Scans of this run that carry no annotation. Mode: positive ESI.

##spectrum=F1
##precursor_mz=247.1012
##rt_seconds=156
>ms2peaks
	[113.037]=8.7
	[118.085]=18.7
	[125.092]=12.5
	[139.051]=9.9
	[190.072]=9.3
	[215.120]=9.0
	[225.090]=24.5
	[230.077]=10.8
	[230.135]=12.2
	[247.101]=100.0

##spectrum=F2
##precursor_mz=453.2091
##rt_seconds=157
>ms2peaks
	[87.044]=1.4
	[111.044]=2.0
	[133.084]=1.8
	[227.108]=2.3
	[305.156]=1.5
	[451.215]=70.4
	[453.210]=100.0

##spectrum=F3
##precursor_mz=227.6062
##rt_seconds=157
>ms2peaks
	[139.052]=14.6
	[145.016]=20.0
	[148.054]=11.9
	[161.065]=51.5
	[163.026]=38.3
	[181.038]=15.6
	[183.079]=71.9
	[189.043]=14.7
	[205.092]=100.0
	[207.054]=52.8

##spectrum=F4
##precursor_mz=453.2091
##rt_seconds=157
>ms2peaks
	[393.210]=7.1
	[394.213]=2.9
	[451.215]=100.0
	[453.209]=60.1

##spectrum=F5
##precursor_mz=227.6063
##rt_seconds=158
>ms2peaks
	[126.041]=12.0
	[139.053]=17.5
	[148.059]=9.9
	[161.065]=41.0
	[163.028]=31.8
	[181.040]=17.5
	[183.079]=36.1
	[189.042]=10.8
	[205.092]=100.0
	[207.052]=38.0

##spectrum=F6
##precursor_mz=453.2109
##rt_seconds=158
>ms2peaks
	[393.209]=11.2
	[394.214]=2.8
	[451.215]=100.0
	[453.213]=10.4

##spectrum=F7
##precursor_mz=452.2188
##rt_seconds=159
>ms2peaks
	[393.210]=56.2
	[394.215]=11.1
	[395.217]=2.5
	[452.219]=100.0

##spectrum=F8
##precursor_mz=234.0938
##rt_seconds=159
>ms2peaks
	[145.018]=3.8
	[161.065]=9.4
	[174.075]=7.7
	[177.048]=4.0
	[183.081]=21.9
	[189.041]=3.8
	[203.078]=6.4
	[205.093]=24.4
	[207.052]=3.6
	[234.095]=100.0

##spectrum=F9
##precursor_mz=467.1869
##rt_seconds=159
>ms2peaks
	[163.030]=3.1
	[221.070]=2.3
	[275.113]=2.1
	[277.093]=2.7
	[407.187]=14.8
	[408.191]=3.7
	[464.221]=2.3
	[465.133]=2.1
	[465.194]=100.0
	[467.186]=90.5

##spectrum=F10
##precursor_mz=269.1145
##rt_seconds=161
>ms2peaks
	[148.055]=15.9
	[160.058]=6.5
	[163.029]=8.5
	[166.030]=7.5
	[169.076]=7.2
	[207.054]=9.0
	[225.088]=10.6
	[251.077]=6.8
	[252.121]=7.3
	[269.116]=100.0

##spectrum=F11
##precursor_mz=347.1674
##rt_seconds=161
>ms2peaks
	[124.120]=5.5
	[128.076]=5.7
	[135.018]=5.8
	[171.060]=7.0
	[195.915]=5.7
	[208.198]=7.9
	[230.213]=5.7
	[232.125]=6.4
	[345.152]=12.2
	[347.168]=100.0

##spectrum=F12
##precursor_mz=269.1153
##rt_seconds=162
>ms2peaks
	[138.041]=5.5
	[167.188]=6.4
	[181.036]=7.1
	[181.065]=5.4
	[189.044]=7.8
	[203.070]=5.7
	[225.085]=15.1
	[247.101]=17.6
	[251.089]=9.7
	[269.115]=100.0

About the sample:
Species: Homo sapiens
Mass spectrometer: maXis impact HD
Method: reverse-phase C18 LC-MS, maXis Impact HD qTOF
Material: stool (fecal swab)
Extract: 90% ethanol-water
Dataset: American Gut Phase 1 - Metabolomics
